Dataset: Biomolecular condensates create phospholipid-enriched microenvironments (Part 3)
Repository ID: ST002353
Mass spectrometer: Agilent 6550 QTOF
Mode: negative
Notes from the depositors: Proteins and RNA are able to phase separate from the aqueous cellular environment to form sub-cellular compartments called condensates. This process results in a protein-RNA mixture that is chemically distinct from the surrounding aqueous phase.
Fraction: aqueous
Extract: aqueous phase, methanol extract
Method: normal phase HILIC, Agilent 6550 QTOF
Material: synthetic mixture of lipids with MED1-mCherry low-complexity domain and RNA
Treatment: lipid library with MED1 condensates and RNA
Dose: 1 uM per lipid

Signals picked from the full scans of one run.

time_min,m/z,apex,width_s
1.55,402.907,3.9e5,5
1.55,420.287,6.7e4,9
1.55,406.305,6.6e4,5
1.55,398.291,5.5e4,4
1.55,406.900,4.3e4,5
1.55,429.925,4.1e4,5
1.57,218.939,4.2e5,5
1.57,220.936,2.1e5,5
1.57,322.969,8.3e4,5
1.57,416.922,4.4e4,6
1.59,183.067,3.3e5,6
1.59,605.155,2.0e5,14
1.59,365.983,1.6e5,8
1.59,363.995,6.2e4,5
1.59,213.077,4.2e4,4
1.59,289.169,4.1e4,6
1.60,370.935,9.7e5,6
1.60,384.950,1.4e5,6
1.60,397.954,9.7e4,6
1.60,374.928,9.2e4,6
1.60,386.947,8.3e4,5
1.60,307.028,6.3e4,5
1.62,326.031,3.5e5,12
1.62,270.208,2.1e5,5
1.62,241.108,1.4e5,7
1.62,306.184,9.4e4,4
1.62,497.395,8.2e4,3
1.62,282.041,4.6e4,11
1.62,308.184,4.0e4,9
1.62,489.343,3.9e4,6
1.64,186.967,2.3e6,6
1.64,34.968,5.8e5,8
1.64,59.014,3.5e5,7
1.64,36.965,2.8e5,8
1.64,211.012,2.1e5,4
1.64,522.931,1.2e5,5
1.64,190.959,7.2e4,5
1.64,524.927,7.2e4,5
1.64,483.379,4.9e4,4
1.64,340.045,4.1e4,11
1.65,469.365,2.1e6,4
1.65,505.341,4.9e5,4
1.65,455.349,4.0e5,5
1.65,532.360,3.3e5,4
1.65,288.013,1.5e5,5
1.65,290.011,6.8e4,5
1.65,352.978,5.8e4,4
1.65,336.947,5.0e4,4
1.65,153.005,4.9e4,5
1.67,338.963,3.1e6,9
1.67,396.021,1.0e6,4
1.67,214.989,4.4e5,4
1.67,342.956,2.1e5,9
1.67,490.959,1.7e5,4
1.67,216.985,1.5e5,4
1.69,170.083,3.4e5,4
1.69,603.058,1.4e5,4
1.69,605.055,8.3e4,4
1.72,291.086,2.4e7,44
1.72,247.094,1.1e5,20
1.72,273.073,8.2e4,22
1.72,290.099,6.3e4,24
1.74,313.065,1.9e5,45
1.74,305.099,9.9e4,37
1.74,215.067,5.2e4,53
1.74,233.078,4.4e4,63
1.77,413.977,6.3e4,7
1.82,571.165,2.0e5,6
1.82,863.255,1.0e5,5
1.85,198.955,6.4e4,15
1.85,480.052,5.3e4,20
1.87,330.919,2.3e5,13
1.87,258.921,1.4e5,14
1.87,311.912,6.1e4,15
1.87,329.922,5.0e4,11
1.87,276.932,4.9e4,11
1.89,312.909,2.6e5,15
1.89,288.909,5.4e4,19
1.90,336.899,1.0e5,21
1.90,165.020,1.0e5,14
1.90,286.912,9.5e4,20
1.90,232.925,5.1e4,19
1.92,210.932,7.3e5,18
1.92,209.935,1.9e5,17
1.92,172.958,9.8e4,19
1.92,211.932,6.7e4,18
1.92,212.930,4.9e4,20
1.93,208.935,1.8e6,17
1.95,261.014,1.1e5,21
1.95,369.059,4.2e4,24
1.97,154.966,2.7e5,14
1.97,138.020,1.2e5,23
1.97,233.155,7.7e4,30
1.97,130.957,7.5e4,21
1.97,327.033,7.0e4,27
1.97,351.049,5.8e4,21
1.97,417.072,5.6e4,47
1.97,282.041,5.1e4,28
1.97,263.011,4.6e4,22
1.97,182.998,4.2e4,17
